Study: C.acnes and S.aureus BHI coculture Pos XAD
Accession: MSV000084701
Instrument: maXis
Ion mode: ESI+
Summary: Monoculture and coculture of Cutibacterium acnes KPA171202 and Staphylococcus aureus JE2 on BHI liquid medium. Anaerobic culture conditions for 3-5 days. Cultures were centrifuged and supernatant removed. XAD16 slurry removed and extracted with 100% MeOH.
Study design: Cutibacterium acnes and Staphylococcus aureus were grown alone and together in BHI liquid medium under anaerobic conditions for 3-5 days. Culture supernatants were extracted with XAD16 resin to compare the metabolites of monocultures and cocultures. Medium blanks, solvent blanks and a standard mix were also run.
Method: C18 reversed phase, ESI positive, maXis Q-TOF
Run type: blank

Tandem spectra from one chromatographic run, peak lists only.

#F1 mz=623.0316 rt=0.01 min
125.991|4
269.935|4
287.947|5
289.942|7
290.926|4
291.938|4
329.960|3
331.953|12
333.949|4
351.960|9
353.955|5
373.964|4
391.977|3
393.970|20
395.966|5
413.976|15
415.971|16
455.986|20
457.982|7
475.993|24
477.990|38
478.986|6
540.006|100
541.008|13
558.017|35
559.022|5
623.033|97

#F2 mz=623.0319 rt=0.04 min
269.938|4
287.947|4
289.942|6
290.927|4
329.957|4
331.953|12
351.959|8
353.956|4
393.969|20
413.976|14
415.972|14
455.987|20
457.982|6
475.993|22
477.988|38
478.982|4
540.006|95
541.008|12
558.016|34
623.031|100

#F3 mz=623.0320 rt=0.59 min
125.990|4
269.936|5
287.948|5
289.943|8
290.927|4
291.938|4
329.960|4
331.954|12
351.960|10
352.940|4
353.957|5
393.969|22
413.977|13
415.973|15
455.986|18
457.982|5
475.991|21
477.988|41
478.986|5
540.006|100
541.011|13
558.019|33
623.033|93

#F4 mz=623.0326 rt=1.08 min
245.937|4
269.937|4
287.946|5
289.943|8
290.925|6
291.938|5
309.949|4
311.947|4
331.952|13
333.949|6
349.963|4
351.958|9
352.944|4
353.953|5
393.968|26
395.964|5
413.974|15
415.972|16
455.986|21
457.983|8
475.993|26
477.989|44
478.988|6
540.005|100
541.007|11
558.016|36
559.018|4
623.032|90

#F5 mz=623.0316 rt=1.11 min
125.991|5
204.972|5
269.938|4
287.946|4
289.945|6
290.928|4
291.938|4
311.948|4
329.955|5
331.953|12
333.951|4
349.963|4
351.961|9
353.957|6
373.961|5
393.970|28
413.975|13
415.973|13
416.960|4
455.987|20
457.978|7
475.993|23
477.990|40
478.990|5
540.006|100
541.008|10
558.015|36
623.031|97

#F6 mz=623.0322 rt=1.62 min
125.991|4
269.936|4
287.948|5
289.943|6
290.928|5
291.935|4
309.952|4
329.960|6
331.952|12
333.950|4
351.959|10
353.955|5
371.964|4
373.962|4
393.970|23
395.965|5
413.975|16
415.971|15
455.987|20
457.984|7
475.994|24
477.988|37
478.990|5
540.005|100
541.009|10
558.017|36
559.020|4
623.032|95

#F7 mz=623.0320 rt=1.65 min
269.936|5
287.949|5
289.944|7
290.926|4
291.938|5
311.946|5
329.957|5
331.953|13
333.947|5
351.959|8
352.943|4
353.956|5
373.962|6
393.969|22
395.969|4
411.981|4
413.976|15
415.971|16
455.987|21
457.985|6
475.994|26
477.988|41
478.986|4
540.006|100
541.007|13
558.015|33
559.020|4
623.033|97

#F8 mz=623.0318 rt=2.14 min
125.990|4
269.938|5
287.948|5
289.942|8
290.928|5
291.935|5
329.958|5
331.955|11
333.949|4
351.960|9
352.946|3
353.955|4
373.963|5
391.974|4
393.970|22
395.972|4
413.975|12
415.972|15
455.986|21
457.986|4
475.993|23
477.990|39
540.007|100
541.006|12
558.018|32
559.021|4
623.034|97

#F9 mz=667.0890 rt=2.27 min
470.772|2
477.982|3
539.998|11
558.032|3
622.028|100
623.032|13
624.029|2

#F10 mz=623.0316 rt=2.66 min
267.941|3
269.935|4
287.947|5
289.945|4
290.930|4
291.937|4
311.944|4
331.951|13
333.949|4
351.961|9
353.957|5
373.963|4
393.969|26
413.973|15
415.971|16
455.988|22
457.982|5
475.993|23
477.989|44
478.990|6
540.005|100
541.009|12
558.015|35
559.017|4
623.031|95

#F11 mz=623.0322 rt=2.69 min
269.936|5
287.946|6
289.941|8
290.928|5
291.940|3
311.947|3
329.955|4
331.953|12
333.947|4
351.961|8
352.947|4
353.954|5
371.969|4
373.969|4
393.969|22
395.964|5
413.976|18
415.971|15
455.984|22
457.983|7
475.992|23
477.989|41
478.991|6
540.007|100
541.008|11
558.017|37
559.024|5
623.032|94

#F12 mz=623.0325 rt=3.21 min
204.973|4
287.944|5
289.944|8
290.926|4
291.940|4
329.959|5
331.953|14
333.948|4
351.958|9
353.953|6
373.965|5
393.973|24
395.968|4
411.977|4
413.975|16
415.972|15
416.969|4
455.987|22
457.981|6
475.992|24
477.989|39
478.990|5
540.005|100
541.010|14
558.016|34
559.023|3
623.031|95

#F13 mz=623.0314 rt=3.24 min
125.992|5
269.933|4
287.946|5
289.942|8
291.938|4
311.944|4
331.951|12
333.952|4
349.963|4
351.959|8
353.954|4
373.963|5
391.974|4
393.970|21
395.962|4
413.975|13
415.971|15
455.985|23
457.983|9
475.993|22
476.992|4
477.989|42
478.990|5
540.005|100
541.008|13
558.016|38
559.018|4
623.032|94

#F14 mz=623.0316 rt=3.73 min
269.934|4
287.946|5
289.941|6
291.936|3
329.956|4
331.952|10
333.947|4
351.959|10
353.955|5
371.965|4
373.962|4
391.975|4
393.971|24
395.964|5
411.982|3
413.974|13
415.972|14
455.985|22
457.981|5
475.993|22
477.989|41
478.986|5
540.006|100
541.008|12
558.017|36
559.023|4
623.031|84

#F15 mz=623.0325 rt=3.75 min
204.975|4
269.936|6
287.946|5
289.943|11
290.928|5
291.938|4
311.947|6
331.953|11
333.950|4
351.958|10
353.953|4
373.966|4
391.976|4
393.970|22
395.967|6
413.979|17
415.973|18
416.956|4
455.988|20
457.982|9
475.994|25
477.989|41
478.986|4
540.006|100
541.008|12
558.016|31
559.018|5
623.032|92

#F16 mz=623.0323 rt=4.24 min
245.936|4
269.936|4
274.931|3
287.948|4
289.943|8
290.926|4
291.935|5
311.945|3
329.957|4
331.953|13
333.951|5
351.960|11
352.947|4
353.955|5
373.963|4
393.970|28
395.965|6
413.977|18
415.972|17
455.987|22
457.985|7
475.993|26
477.990|37
478.983|4
540.007|100
541.011|13
558.017|35
623.033|92

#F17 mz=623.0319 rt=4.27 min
247.931|4
269.936|4
287.946|4
289.942|8
291.934|4
311.947|4
329.960|5
331.954|12
333.946|5
351.960|10
353.955|6
373.962|5
393.971|23
395.963|4
413.978|15
415.972|17
455.988|20
457.982|7
475.995|21
477.990|38
478.989|4
540.005|99
541.009|11
558.018|36
559.022|5
623.032|100

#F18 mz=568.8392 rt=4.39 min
115.061|4
136.058|5
155.091|5
166.060|4
180.035|4
197.124|4
200.147|4
213.082|9
226.114|17
230.114|100
231.110|6
232.123|5
302.098|5
327.944|4
390.718|5
453.302|4
468.256|12
469.249|8
567.314|6

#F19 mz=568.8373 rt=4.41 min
129.099|6
133.057|5
168.090|3
169.122|4
186.118|4
187.110|8
213.087|10
226.119|16
227.123|5
230.113|100
230.981|4
231.113|13
243.133|4
244.162|3
304.130|3
313.262|5
329.189|8
339.202|15
395.240|4
405.178|3
431.152|4
453.287|5
468.245|34
469.250|4
512.291|3
564.312|4
566.371|4
567.312|3

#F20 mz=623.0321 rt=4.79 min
269.936|5
287.949|5
289.943|7
291.938|4
311.945|5
329.959|4
331.953|11
333.951|5
351.960|11
353.954|7
393.969|21
395.967|5
413.976|15
415.972|15
455.986|21
457.983|6
475.994|22
477.989|40
478.992|4
540.006|100
541.008|14
558.018|33
559.020|5
623.033|90

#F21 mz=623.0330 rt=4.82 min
125.992|4
247.933|4
269.936|5
289.942|6
290.926|5
291.938|4
311.948|4
329.958|5
331.953|14
333.947|6
351.959|11
352.949|4
353.957|6
373.961|6
393.969|25
395.965|4
413.974|16
415.970|13
455.987|21
457.982|7
475.994|22
477.989|42
478.986|6
540.005|98
541.009|13
558.017|37
559.020|5
623.032|100

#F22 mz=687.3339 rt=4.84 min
159.077|5
183.149|5
197.131|6
212.103|35
217.082|19
229.154|100
230.118|6
230.153|13
256.135|5
274.086|6
288.122|16
298.147|5
308.145|5
326.155|4
343.193|5
437.181|7
440.213|7
440.245|13
454.191|5
516.211|4
534.218|7
601.244|5
619.310|7
623.013|5
623.050|6
624.032|5
625.298|4
647.308|8

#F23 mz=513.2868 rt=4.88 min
120.081|8
126.058|9
148.063|8
152.056|5
171.149|23
172.156|7
199.145|17
209.094|8
217.138|12
218.138|5
227.099|8
230.116|7
245.115|100
246.120|18
261.161|6
306.143|8
337.153|6
342.179|28
349.190|5
358.209|7
427.273|11
428.273|8
455.270|21
456.264|11
472.287|8
473.282|7
486.277|9
487.265|5

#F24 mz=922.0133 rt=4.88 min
166.044|3
171.079|3
183.146|4
197.041|3
204.088|7
215.053|4
229.150|6
274.092|11
292.097|4
310.056|3
314.090|4
372.194|4
415.188|3
421.186|4
500.257|3
538.969|3
552.286|4
576.610|3
772.284|3
780.754|4
790.003|7
806.898|4
913.602|4
919.326|4
922.016|100

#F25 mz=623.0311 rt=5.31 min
245.935|3
269.936|5
289.943|7
291.940|6
311.946|5
329.956|4
331.951|14
333.945|5
349.965|4
351.959|9
352.942|4
353.957|4
373.963|3
393.970|23
395.965|4
413.975|16
415.971|13
416.957|3
455.986|22
457.984|9
475.994|25
477.989|39
478.985|4
540.005|100
541.009|11
558.015|34
559.022|5
623.033|90

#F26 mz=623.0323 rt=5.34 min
125.991|4
269.936|5
287.947|5
289.944|6
290.930|4
291.938|4
309.952|5
311.948|4
331.951|11
333.949|5
351.959|10
353.956|4
354.939|3
373.964|4
393.969|23
395.965|5
413.978|15
415.971|16
455.987|18
457.982|6
475.991|24
477.989|41
478.987|5
540.005|100
541.010|10
558.017|35
559.019|5
623.032|100

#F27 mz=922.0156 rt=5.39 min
99.044|4
136.076|10
167.031|4
178.048|8
182.071|4
204.091|12
213.122|4
218.111|4
229.152|8
230.123|8
232.084|4
244.088|7
274.090|11
275.099|6
292.103|8
298.139|4
318.127|4
365.171|4
381.138|5
397.213|4
426.123|4
440.256|4
454.148|4
454.194|5
573.281|4
796.481|4
919.458|4
922.012|100

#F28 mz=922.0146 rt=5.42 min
116.076|3
119.088|3
127.093|4
139.084|4
155.064|3
167.034|3
182.080|4
186.077|6
197.125|5
200.136|5
215.073|4
217.120|4
225.104|4
229.154|8
235.108|4
265.107|4
274.091|11
292.102|4
369.212|3
371.054|3
411.171|4
486.920|3
498.944|3
587.322|3
805.657|4
852.949|4
890.700|4
922.013|100

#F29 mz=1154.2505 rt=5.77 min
186.077|11
204.083|31
229.158|6
244.125|8
245.112|100
246.117|17
247.123|14
274.093|49
275.104|16
292.104|31
293.091|8
342.179|7
355.154|8
366.142|9
440.251|7
495.191|10
583.325|20
584.330|10
653.352|24
654.367|9
657.239|15
827.424|18
828.431|9
937.743|7
948.321|7
1035.343|6
1056.543|7
1147.813|6

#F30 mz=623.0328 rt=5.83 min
269.937|6
287.944|5
289.943|11
290.923|5
292.920|4
311.947|5
329.956|4
331.952|15
333.948|4
349.966|4
351.959|7
353.953|6
373.957|4
393.970|25
395.965|6
411.981|4
413.976|16
415.971|14
455.990|18
457.982|7
475.994|26
477.990|40
478.985|5
540.007|100
541.008|13
558.015|36
559.021|4
623.033|88

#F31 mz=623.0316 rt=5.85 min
125.992|4
269.936|4
289.942|6
290.928|4
291.941|4
311.945|5
329.958|4
331.952|14
333.953|4
349.962|5
351.958|10
352.942|4
353.957|4
373.965|4
393.969|19
413.977|13
414.970|3
415.972|16
455.986|21
457.983|8
475.994|21
477.989|39
478.989|4
540.006|100
541.009|11
558.017|30
559.019|4
623.032|99

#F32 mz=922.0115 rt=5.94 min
144.063|10
162.056|4
183.149|5
187.081|5
199.104|6
204.088|8
212.066|4
213.101|5
217.082|4
217.120|7
228.144|4
230.113|15
242.118|4
244.127|4
245.117|11
274.098|17
275.094|8
284.121|5
292.103|7
302.163|5
305.099|4
308.199|6
415.099|4
418.839|4
790.008|5
839.351|4
858.330|4
922.012|100

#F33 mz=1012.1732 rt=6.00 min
151.040|10
167.035|7
168.062|7
197.044|11
204.083|24
244.124|10
245.114|93
246.115|13
256.079|9
274.089|100
275.141|8
292.096|19
293.105|17
355.154|7
360.198|7
366.141|11
368.155|8
428.210|7
455.262|8
472.288|9
495.183|12
583.324|19
584.327|7
820.969|9
827.424|13
828.434|13
865.486|9
948.338|7

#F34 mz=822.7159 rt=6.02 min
103.041|6
126.057|7
167.032|13
168.064|7
186.078|15
195.089|6
197.043|19
204.085|34
229.152|25
231.090|6
231.166|6
232.079|6
238.075|6
244.131|7
256.079|10
274.092|100
275.099|18
292.106|37
346.140|6
383.229|53
384.232|11
440.246|8
495.192|6
601.341|6
627.347|10
729.399|6
790.411|12
792.837|6

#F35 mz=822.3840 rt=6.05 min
121.023|6
126.054|10
144.066|5
178.050|5
186.077|12
204.087|23
211.144|5
214.070|5
229.150|15
230.114|6
232.081|8
238.074|5
256.080|22
274.091|100
275.100|9
286.174|5
292.104|36
293.108|7
332.134|5
366.134|6
383.230|43
384.229|9
414.206|5
627.345|9
629.312|5
644.028|5
728.392|6
820.305|5

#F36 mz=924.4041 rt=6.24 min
115.090|8
175.104|5
186.121|5
196.064|6
198.090|6
204.092|10
213.019|6
216.002|6
225.115|8
230.117|11
232.077|6
245.109|8
274.092|43
275.096|8
292.101|26
326.196|6
422.253|6
440.245|11
493.194|6
495.195|6
505.198|6
585.911|6
618.168|6
779.330|6
909.257|6
922.012|100

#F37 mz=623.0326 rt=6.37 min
125.992|4
247.935|4
269.938|4
274.929|4
287.947|4
289.941|8
290.926|5
291.937|5
329.956|5
331.953|10
333.951|5
351.960|10
353.952|4
373.962|5
393.969|20
395.964|6
411.981|4
413.976|15
415.971|13
455.986|19
457.985|6
475.992|25
477.989|47
540.005|100
541.011|12
558.018|36
559.022|5
623.032|99

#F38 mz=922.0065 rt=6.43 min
121.033|6
167.032|8
170.108|7
201.126|7
204.085|8
211.111|6
212.105|8
213.087|6
229.151|14
230.113|10
233.148|8
245.108|15
274.091|32
288.155|5
300.159|6
308.201|6
314.129|5
345.185|6
348.108|8
397.108|7
450.147|6
472.116|6
534.224|5
606.099|6
686.323|6
789.343|6
894.391|6
922.011|100

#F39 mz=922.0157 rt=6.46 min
169.134|6
171.082|5
173.083|5
204.081|21
216.094|6
217.081|7
227.102|7
230.120|9
274.091|32
292.100|12
403.197|5
412.227|5
430.081|5
495.192|5
571.908|5
625.002|5
639.176|5
645.035|5
695.304|7
846.385|5
878.804|5
922.014|100

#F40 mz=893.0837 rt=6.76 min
136.073|9
153.091|6
167.033|18
179.034|7
186.074|9
187.102|8
204.086|26
215.051|6
230.112|56
239.114|6
245.132|7
252.133|6
274.090|100
292.103|24
365.217|12
366.139|9
403.088|5
427.173|5
428.214|9
440.246|7
454.246|7
495.180|11
583.330|6
594.328|8
730.411|5
839.456|6
843.895|5
891.397|8

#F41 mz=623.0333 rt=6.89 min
125.993|4
269.935|4
287.947|6
289.939|9
291.942|4
311.941|4
331.952|12
351.961|9
352.944|4
353.953|4
373.964|5
391.972|5
393.971|23
411.980|4
413.978|14
415.973|16
416.959|4
455.986|22
456.990|6
457.985|4
475.993|25
477.988|46
478.995|4
540.006|100
541.010|11
558.016|31
559.025|3
623.033|86

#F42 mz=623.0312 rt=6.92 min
289.940|7
311.946|4
331.951|15
333.949|4
349.964|4
351.959|10
353.955|5
373.969|4
391.975|5
393.970|26
395.963|5
413.979|12
415.973|15
455.988|21
457.984|8
475.993|23
477.987|38
478.986|6
540.005|98
541.010|12
558.016|35
559.021|5
623.031|100

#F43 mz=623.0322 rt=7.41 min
125.989|5
204.970|4
269.936|5
274.932|4
287.946|4
289.941|9
291.939|5
311.949|4
329.952|7
331.954|11
333.950|5
351.959|11
353.956|7
373.964|6
393.968|22
395.967|5
413.975|17
415.971|17
455.987|23
457.984|7
475.991|20
477.986|35
494.005|4
540.007|100
541.005|13
558.017|31
559.022|4
623.031|79

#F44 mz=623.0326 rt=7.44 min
125.990|5
245.937|4
247.933|4
269.935|5
287.948|5
289.947|9
290.925|4
291.938|6
311.948|5
331.955|18
351.958|15
353.957|8
373.966|7
393.971|22
395.965|6
413.976|13
415.972|13
455.985|28
457.979|6
475.993|28
477.988|43
478.984|6
496.000|4
540.008|96
541.008|12
558.017|41
559.021|5
623.031|100

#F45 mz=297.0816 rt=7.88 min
144.078|5
164.992|5
201.071|4
225.044|32
226.040|6
227.021|4
228.022|9
230.995|4
238.100|5
248.982|5
265.019|16
266.026|5
267.001|41
267.995|13
281.023|5
281.051|15
282.048|13
283.029|100
284.026|30
284.137|5
285.026|18

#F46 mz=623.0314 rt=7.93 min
204.975|4
269.936|5
274.928|4
287.947|4
289.944|7
290.925|4
291.941|4
311.943|5
331.955|14
351.960|8
352.941|4
353.953|5
373.964|4
393.969|25
413.978|12
415.972|12
455.986|20
457.988|8
475.991|21
477.990|40
478.991|6
494.002|5
520.004|4
540.006|100
541.010|14
558.015|33
602.023|4
623.034|93

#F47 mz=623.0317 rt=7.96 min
267.936|4
287.947|5
289.945|6
290.923|5
291.937|5
311.950|4
331.952|16
333.948|5
349.961|5
351.959|10
353.959|4
391.977|4
393.969|23
395.969|5
413.973|14
415.972|13
416.960|3
455.988|22
457.985|7
475.996|20
477.988|38
478.987|4
494.001|5
540.004|100
541.011|14
558.016|31
559.019|3
623.031|84

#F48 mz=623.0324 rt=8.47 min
125.992|4
247.938|5
269.940|4
274.929|4
287.945|6
291.941|4
309.949|6
329.958|7
331.954|9
333.946|5
351.964|10
352.942|5
353.955|4
373.964|5
393.970|23
394.970|4
411.982|5
413.976|14
415.971|17
455.986|21
457.989|4
475.995|28
477.988|40
494.005|4
540.006|100
541.009|13
558.017|36
623.033|99

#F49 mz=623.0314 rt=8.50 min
245.934|4
248.976|4
269.939|3
287.947|7
289.942|8
291.939|6
309.952|5
331.956|12
333.950|6
351.959|10
352.941|6
353.955|5
373.962|8
391.972|4
393.968|24
411.981|4
413.973|16
415.969|15
455.988|26
457.984|9
475.994|25
477.990|38
478.986|5
540.008|95
541.008|11
558.019|32
559.020|4
623.032|100

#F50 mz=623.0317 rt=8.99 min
125.992|7
248.978|4
269.939|8
274.934|5
287.944|7
289.942|10
291.934|4
311.945|7
331.953|17
351.960|11
353.957|9
373.964|5
391.972|6
393.968|26
395.967|8
413.974|20
415.972|19
416.971|4
455.987|26
457.985|9
475.994|28
477.989|42
493.998|4
540.005|97
541.010|13
558.015|39
559.021|6
623.032|100

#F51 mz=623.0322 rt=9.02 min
245.938|3
267.941|4
269.934|3
287.949|3
289.942|5
291.937|6
292.923|4
311.945|5
329.958|5
331.951|9
333.953|4
351.961|8
353.956|4
373.963|3
393.970|16
395.965|5
413.979|10
415.969|11
455.985|16
457.977|7
475.995|24
477.989|37
494.007|5
540.005|100
541.007|10
558.017|24
559.017|4
623.032|100
